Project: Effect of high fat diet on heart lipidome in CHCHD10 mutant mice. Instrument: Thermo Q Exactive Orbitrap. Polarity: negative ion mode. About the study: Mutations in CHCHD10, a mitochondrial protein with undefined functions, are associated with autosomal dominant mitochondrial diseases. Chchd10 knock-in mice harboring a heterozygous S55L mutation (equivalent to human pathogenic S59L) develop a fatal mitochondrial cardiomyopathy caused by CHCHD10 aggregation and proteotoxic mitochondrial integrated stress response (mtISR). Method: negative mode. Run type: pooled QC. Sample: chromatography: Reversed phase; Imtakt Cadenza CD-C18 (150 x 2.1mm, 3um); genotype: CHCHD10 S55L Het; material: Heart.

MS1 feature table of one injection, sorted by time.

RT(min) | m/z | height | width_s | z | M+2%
15.11 | 766.5795 | 2.1e5 | 12 | - | -
15.11 | 750.5396 | 1.9e5 | 10 | - | -
15.11 | 939.4705 | 1.7e5 | 13 | - | -
15.11 | 973.4418 | 1.3e5 | 11 | 1 | -
15.12 | 792.5099 | 2.8e5 | 14 | - | -
15.12 | 845.4701 | 2.0e5 | 10 | - | -
15.12 | 990.4686 | 2.0e5 | 8 | - | -
15.12 | 673.5252 | 8.9e4 | 8 | - | -
15.13 | 984.4530 | 2.0e5 | 11 | - | -
15.13 | 1475.0580 | 1.4e5 | 6 | 1 | -
15.13 | 936.5240 | 8.9e4 | 3 | - | -
15.14 | 796.5208 | 2.8e5 | 12 | - | -
15.14 | 821.5339 | 1.6e5 | 14 | - | -
15.14 | 765.5763 | 4.4e5 | 12 | - | -
15.14 | 723.5210 | 1.3e5 | 7 | 1 | 48
15.15 | 758.4977 | 9.3e5 | 11 | 1 | -
15.15 | 884.4843 | 3.5e5 | 12 | - | -
15.15 | 938.4559 | 1.4e5 | 12 | - | -
15.15 | 985.4571 | 1.1e5 | 5 | 1 | -
15.16 | 832.5134 | 5.1e5 | 12 | - | -
15.16 | 1566.9602 | 1.2e5 | 9 | - | -
15.16 | 940.4741 | 8.4e4 | 7 | - | -
15.16 | 893.5635 | 1.9e5 | 20 | - | -
15.16 | 1399.8105 | 1.2e5 | 2 | - | -
15.17 | 795.5179 | 5.2e5 | 13 | - | -
15.17 | 764.5234 | 1.6e5 | 12 | - | -
15.17 | 297.1525 | 1.2e5 | 11 | - | -
15.17 | 751.5437 | 9.0e4 | 8 | - | -
15.19 | 863.5070 | 9.9e4 | 7 | - | -
15.20 | 951.5211 | 1.9e5 | 8 | - | -
15.20 | 1398.8088 | 1.4e5 | 10 | - | -
15.20 | 848.5451 | 1.3e5 | 4 | 1 | -
15.21 | 804.4799 | 2.1e5 | 9 | 1 | -
15.24 | 980.5238 | 1.0e5 | 4 | - | -
15.24 | 942.5409 | 9.5e4 | 6 | - | -
15.24 | 1025.5095 | 9.3e4 | 4 | - | -
15.24 | 1030.5229 | 1.4e5 | 9 | - | -
15.24 | 806.4947 | 9.3e4 | 2 | - | -
15.25 | 886.5516 | 2.2e5 | 11 | - | -
15.25 | 964.5400 | 1.9e5 | 7 | - | -
15.25 | 901.5059 | 1.3e5 | 8 | - | -
15.25 | 928.5279 | 1.1e5 | 5 | - | -
15.26 | 1568.0674 | 2.5e5 | 11 | 1 | -
15.26 | 1014.4990 | 1.1e5 | 12 | - | -
15.26 | 782.5347 | 8.4e4 | 3 | - | -
15.27 | 1519.0537 | 1.6e5 | 4 | - | -
15.27 | 967.6391 | 1.4e5 | 10 | 1 | -
15.27 | 798.5351 | 1.1e5 | 5 | - | -
15.27 | 947.5218 | 9.9e4 | 3 | - | -
15.27 | 854.5895 | 8.9e4 | 6 | - | -
15.28 | 900.5761 | 5.0e5 | 11 | 1 | -
15.28 | 871.5893 | 8.2e4 | 2 | - | -
15.29 | 784.5133 | 7.3e5 | 13 | 1 | -
15.29 | 797.5300 | 1.6e5 | 16 | - | -
15.29 | 812.5227 | 1.5e5 | 4 | - | -
15.29 | 978.5081 | 1.4e5 | 7 | - | -
15.29 | 962.5347 | 5.9e5 | 19 | 1 | -
15.29 | 878.5307 | 5.0e5 | 16 | 1 | -
15.29 | 738.4993 | 3.1e5 | 10 | - | -
15.29 | 972.4917 | 1.2e5 | 5 | 1 | -
15.30 | 823.5498 | 5.7e5 | 12 | - | -
15.30 | 820.5113 | 4.1e5 | 13 | 1 | -
15.30 | 858.5646 | 3.1e5 | 11 | 1 | -
15.30 | 940.5387 | 2.6e5 | 14 | - | -
15.30 | 690.0035 | 1.2e5 | 4 | - | -
15.31 | 831.5714 | 5.4e5 | 10 | - | -
15.31 | 206.6424 | 3.2e5 | 12 | - | -
15.31 | 744.4970 | 1.3e5 | 9 | - | -
15.32 | 974.4916 | 1.8e5 | 7 | 1 | -
15.32 | 1598.0880 | 1.1e5 | 4 | - | -
15.33 | 956.5180 | 6.2e5 | 15 | - | -
15.33 | 233.1542 | 1.9e5 | 4 | - | -
15.33 | 946.5194 | 1.6e5 | 9 | - | -
15.34 | 766.5372 | 8.3e5 | 11 | - | -
15.34 | 911.5348 | 4.4e5 | 19 | 1 | -
15.34 | 910.5205 | 4.4e5 | 15 | - | -
15.34 | 897.5551 | 4.1e5 | 16 | 1 | -
15.34 | 1024.5049 | 2.2e5 | 16 | - | -
15.34 | 958.5220 | 1.7e5 | 9 | - | -
15.34 | 206.7681 | 1.3e5 | 4 | - | -
15.35 | 817.5353 | 9.2e5 | 16 | 1 | 36
15.35 | 942.5418 | 1.2e5 | 3 | - | -
15.36 | 206.8931 | 1.5e5 | 7 | - | -
15.38 | 206.5198 | 1.4e5 | 7 | - | -
15.38 | 690.0043 | 1.3e5 | 4 | - | -
15.38 | 271.0456 | 1.2e5 | 4 | - | -
15.39 | 767.5400 | 4.5e5 | 9 | 1 | -
15.39 | 957.5222 | 2.7e5 | 16 | - | -
15.40 | 941.5401 | 1.9e5 | 8 | - | -
15.40 | 928.5335 | 1.7e5 | 7 | - | -
15.40 | 1166.9907 | 1.3e5 | 8 | - | -
15.41 | 1013.4941 | 1.7e5 | 8 | - | -
15.41 | 774.5060 | 1.1e5 | 4 | - | -
15.41 | 861.5420 | 5.4e5 | 15 | - | -
15.41 | 870.5861 | 1.5e5 | 14 | - | -
15.41 | 825.9294 | 9.5e4 | 10 | - | -
15.42 | 812.5471 | 5.1e5 | 10 | 1 | -
15.42 | 1598.0891 | 1.4e5 | 3 | - | -
15.43 | 927.5344 | 2.4e5 | 13 | - | -
15.43 | 836.5235 | 1.9e5 | 10 | - | -
